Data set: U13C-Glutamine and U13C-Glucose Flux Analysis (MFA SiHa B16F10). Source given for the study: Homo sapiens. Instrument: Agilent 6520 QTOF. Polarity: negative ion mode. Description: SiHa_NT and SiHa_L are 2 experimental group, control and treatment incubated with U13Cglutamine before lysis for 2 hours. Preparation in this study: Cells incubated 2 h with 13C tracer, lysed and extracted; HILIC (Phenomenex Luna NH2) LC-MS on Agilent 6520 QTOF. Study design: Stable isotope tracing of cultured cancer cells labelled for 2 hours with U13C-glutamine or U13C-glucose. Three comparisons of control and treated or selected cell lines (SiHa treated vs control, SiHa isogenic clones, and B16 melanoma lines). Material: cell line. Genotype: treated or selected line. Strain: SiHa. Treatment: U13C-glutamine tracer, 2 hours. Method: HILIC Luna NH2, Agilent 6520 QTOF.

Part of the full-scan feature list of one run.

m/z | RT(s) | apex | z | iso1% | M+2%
504.994 | 713 | 2.8e3 | - | - | -
228.929 | 713 | 9.3e2 | - | - | -
257.047 | 714 | 2.2e3 | - | - | -
710.890 | 714 | 1.4e3 | - | - | -
224.023 | 714 | 1.3e3 | - | - | -
422.992 | 715 | 3.0e3 | - | - | -
633.031 | 715 | 2.2e3 | 1 | 22 | -
706.831 | 715 | 1.0e3 | - | - | -
500.913 | 715 | 9.6e2 | - | - | -
389.028 | 715 | 9.6e2 | - | - | -
329.987 | 716 | 2.2e3 | - | - | -
628.885 | 716 | 1.6e3 | - | - | -
556.941 | 716 | 1.1e3 | - | - | -
598.950 | 717 | 2.0e3 | - | - | -
177.983 | 717 | 1.6e3 | - | - | -
289.068 | 717 | 1.0e3 | - | - | -
762.949 | 717 | 9.8e2 | - | - | -
556.928 | 717 | 9.4e2 | - | - | -
614.983 | 718 | 2.9e3 | - | - | -
462.922 | 718 | 1.6e3 | - | - | -
550.939 | 718 | 1.3e3 | - | - | -
696.978 | 718 | 1.0e3 | - | - | -
444.973 | 719 | 2.0e3 | - | - | -
650.880 | 719 | 1.2e3 | 1 | 60 | -
118.969 | 719 | 1.2e3 | - | - | -
586.997 | 719 | 1.1e3 | - | - | -
704.864 | 719 | 1.0e3 | - | - | -
271.151 | 719 | 1.0e3 | - | - | -
388.028 | 720 | 2.8e3 | - | - | -
656.993 | 720 | 2.5e3 | - | - | -
411.989 | 720 | 2.2e3 | - | - | -
443.130 | 720 | 1.8e3 | - | - | -
320.966 | 720 | 1.1e3 | - | - | -
384.950 | 721 | 1.5e3 | - | - | -
734.867 | 721 | 1.3e3 | - | - | -
402.989 | 721 | 9.8e2 | - | - | -
196.053 | 721 | 9.8e2 | - | - | -
143.021 | 722 | 2.1e3 | - | - | -
235.181 | 722 | 1.6e3 | - | - | -
604.925 | 722 | 1.5e3 | - | - | -
546.895 | 722 | 1.4e3 | - | - | -
626.907 | 722 | 1.3e3 | - | - | -
451.983 | 722 | 1.0e3 | - | - | -
680.954 | 723 | 1.6e3 | - | - | -
247.984 | 724 | 1.4e3 | - | - | -
652.851 | 724 | 1.1e3 | - | - | -
478.971 | 724 | 9.7e2 | - | - | -
466.950 | 725 | 1.1e3 | - | - | -
696.988 | 725 | 1.1e3 | - | - | -
493.992 | 726 | 1.6e3 | - | - | -
568.875 | 726 | 1.2e3 | 1 | 46 | -
622.868 | 726 | 1.1e3 | - | - | -
180.956 | 726 | 1.1e3 | - | - | -
386.937 | 727 | 1.5e3 | - | - | -
380.931 | 727 | 1.3e3 | - | - | -
598.952 | 728 | 2.0e3 | - | - | -
556.943 | 728 | 1.2e3 | - | - | -
224.021 | 728 | 1.2e3 | - | - | -
183.005 | 729 | 1.6e3 | - | - | -
178.982 | 729 | 1.5e3 | - | - | -
247.982 | 729 | 1.3e3 | - | - | -
599.235 | 729 | 1.0e3 | - | - | -
446.958 | 730 | 1.3e3 | - | - | -
396.965 | 730 | 1.1e3 | - | - | -
526.966 | 730 | 1.0e3 | - | - | -
468.937 | 731 | 1.4e3 | - | - | -
314.956 | 731 | 1.1e3 | - | - | -
646.814 | 731 | 9.9e2 | - | - | -
330.992 | 732 | 1.4e3 | - | - | -
120.036 | 732 | 1.2e3 | - | - | -
289.068 | 732 | 1.1e3 | - | - | -
146.028 | 733 | 1.9e3 | - | - | -
522.930 | 733 | 1.8e3 | - | - | -
652.860 | 733 | 1.3e3 | - | - | -
458.903 | 733 | 1.2e3 | - | - | -
466.946 | 733 | 1.0e3 | - | - | -
474.940 | 734 | 1.8e3 | - | - | -
177.984 | 734 | 1.7e3 | - | - | -
440.935 | 735 | 2.8e3 | - | - | -
99.006 | 735 | 2.3e3 | - | - | -
339.045 | 736 | 1.2e3 | - | - | -
369.980 | 736 | 1.0e3 | - | - | -
196.056 | 736 | 1.0e3 | - | - | -
546.884 | 737 | 1.1e3 | - | - | -
292.889 | 737 | 9.8e2 | - | - | -
130.087 | 738 | 9.5e2 | - | - | -
253.020 | 739 | 9.4e2 | - | - | -
359.095 | 739 | 9.4e2 | - | - | -
594.798 | 740 | 1.3e3 | - | - | -
247.982 | 741 | 1.2e3 | - | - | -
337.109 | 742 | 1.5e3 | - | - | -
180.954 | 742 | 1.3e3 | - | - | -
443.119 | 743 | 1.0e3 | - | - | -
486.875 | 743 | 9.8e2 | - | - | -
392.936 | 744 | 3.1e3 | - | - | -
178.057 | 744 | 9.6e2 | - | - | -
336.960 | 745 | 1.6e3 | - | - | -
462.912 | 745 | 1.2e3 | - | - | -
304.936 | 746 | 1.5e3 | - | - | -
227.202 | 746 | 9.7e2 | - | - | -
292.894 | 746 | 9.7e2 | - | - | -
257.046 | 747 | 1.9e3 | - | - | -
178.059 | 747 | 1.4e3 | - | - | -
331.267 | 747 | 1.1e3 | - | - | -
301.048 | 747 | 9.5e2 | - | - | -
131.082 | 748 | 2.9e3 | - | - | -
308.100 | 748 | 1.5e3 | - | - | -
628.877 | 749 | 1.1e3 | - | - | -
234.924 | 749 | 9.6e2 | - | - | -
534.813 | 750 | 1.2e3 | - | - | -
556.940 | 750 | 1.1e3 | - | - | -
287.047 | 751 | 2.1e3 | - | - | -
247.984 | 751 | 1.5e3 | - | - | -
301.050 | 751 | 1.2e3 | - | - | -
456.834 | 751 | 1.1e3 | - | - | -
419.113 | 751 | 1.0e3 | - | - | -
238.957 | 752 | 1.7e3 | - | - | -
277.092 | 752 | 1.4e3 | - | - | -
262.939 | 753 | 9.7e2 | - | - | -
418.911 | 753 | 9.7e2 | - | - | -
94.981 | 754 | 3.0e3 | - | - | -
462.923 | 754 | 9.8e2 | - | - | -
174.104 | 756 | 1.1e3 | - | - | -
416.894 | 756 | 1.0e3 | - | - | -
328.894 | 757 | 1.1e3 | - | - | -
116.072 | 757 | 1.0e3 | - | - | -
556.801 | 757 | 1.0e3 | - | - | -
302.949 | 758 | 1.6e3 | - | - | -
120.039 | 758 | 9.5e2 | - | - | -
376.905 | 759 | 2.4e3 | - | - | -
509.010 | 759 | 1.1e3 | - | - | -
230.926 | 760 | 1.4e3 | - | - | -
594.792 | 760 | 1.3e3 | - | - | -
422.989 | 760 | 1.2e3 | - | - | -
458.901 | 760 | 1.1e3 | - | - | -
275.107 | 760 | 1.0e3 | - | - | -
464.905 | 760 | 9.7e2 | - | - | -
434.854 | 761 | 1.5e3 | - | - | -
143.020 | 761 | 1.3e3 | - | - | -
286.901 | 761 | 1.0e3 | - | - | -
440.944 | 762 | 1.9e3 | - | - | -
407.012 | 762 | 1.1e3 | - | - | -
546.831 | 763 | 1.0e3 | - | - | -
562.804 | 763 | 1.0e3 | - | - | -
358.942 | 764 | 2.6e3 | 1 | 22 | -
301.048 | 764 | 1.2e3 | - | - | -
368.886 | 766 | 1.3e3 | - | - | -
164.975 | 767 | 2.3e3 | - | - | -
289.064 | 767 | 1.4e3 | - | - | -
178.058 | 768 | 1.5e3 | - | - | -
556.795 | 768 | 1.1e3 | - | - | -
195.083 | 769 | 3.0e3 | - | - | -
180.953 | 769 | 1.7e3 | - | - | -
304.934 | 769 | 1.5e3 | - | - | -
441.126 | 769 | 1.3e3 | - | - | -
428.849 | 769 | 1.3e3 | - | - | -
257.047 | 770 | 1.8e3 | - | - | -
178.982 | 770 | 1.5e3 | - | - | -
174.059 | 770 | 1.4e3 | - | - | -
329.986 | 770 | 1.1e3 | - | - | -
534.811 | 772 | 1.2e3 | - | - | -
335.072 | 772 | 1.2e3 | - | - | -
246.899 | 772 | 9.4e2 | - | - | -
824.723 | 773 | 1.7e3 | - | - | -
512.831 | 773 | 1.4e3 | - | - | -
233.046 | 773 | 9.8e2 | - | - | -
594.789 | 774 | 1.2e3 | - | - | -
301.051 | 774 | 1.1e3 | - | - | -
267.074 | 775 | 1.2e3 | - | - | -
358.938 | 776 | 1.9e3 | - | - | -
176.929 | 776 | 1.7e3 | - | - | -
336.906 | 776 | 1.5e3 | - | - | -
540.825 | 776 | 1.3e3 | - | - | -
540.818 | 777 | 1.7e3 | - | - | -
193.054 | 777 | 1.3e3 | - | - | -
322.887 | 777 | 1.1e3 | - | - | -
612.795 | 778 | 1.8e3 | - | - | -
200.962 | 778 | 1.0e3 | - | - | -
201.023 | 778 | 9.4e2 | - | - | -
208.070 | 779 | 1.2e3 | - | - | -
215.032 | 780 | 1.9e3 | - | - | -
350.870 | 780 | 1.3e3 | - | - | -
164.974 | 781 | 2.3e3 | - | - | -
246.899 | 781 | 1.4e3 | - | - | -
262.931 | 781 | 1.1e3 | - | - | -
183.006 | 782 | 1.4e3 | - | - | -
546.831 | 782 | 9.9e2 | - | - | -
362.975 | 783 | 1.2e3 | - | - | -
275.105 | 783 | 1.0e3 | - | - | -
328.893 | 784 | 1.4e3 | - | - | -
344.868 | 784 | 1.1e3 | - | - | -
352.861 | 785 | 1.5e3 | - | - | -
456.837 | 785 | 1.4e3 | - | - | -
506.831 | 786 | 1.7e3 | - | - | -
198.910 | 786 | 1.1e3 | - | - | -
434.856 | 787 | 1.8e3 | - | - | -
286.901 | 787 | 1.2e3 | - | - | -
512.827 | 787 | 1.2e3 | - | - | -
336.959 | 787 | 1.1e3 | - | - | -
262.924 | 787 | 9.7e2 | - | - | -
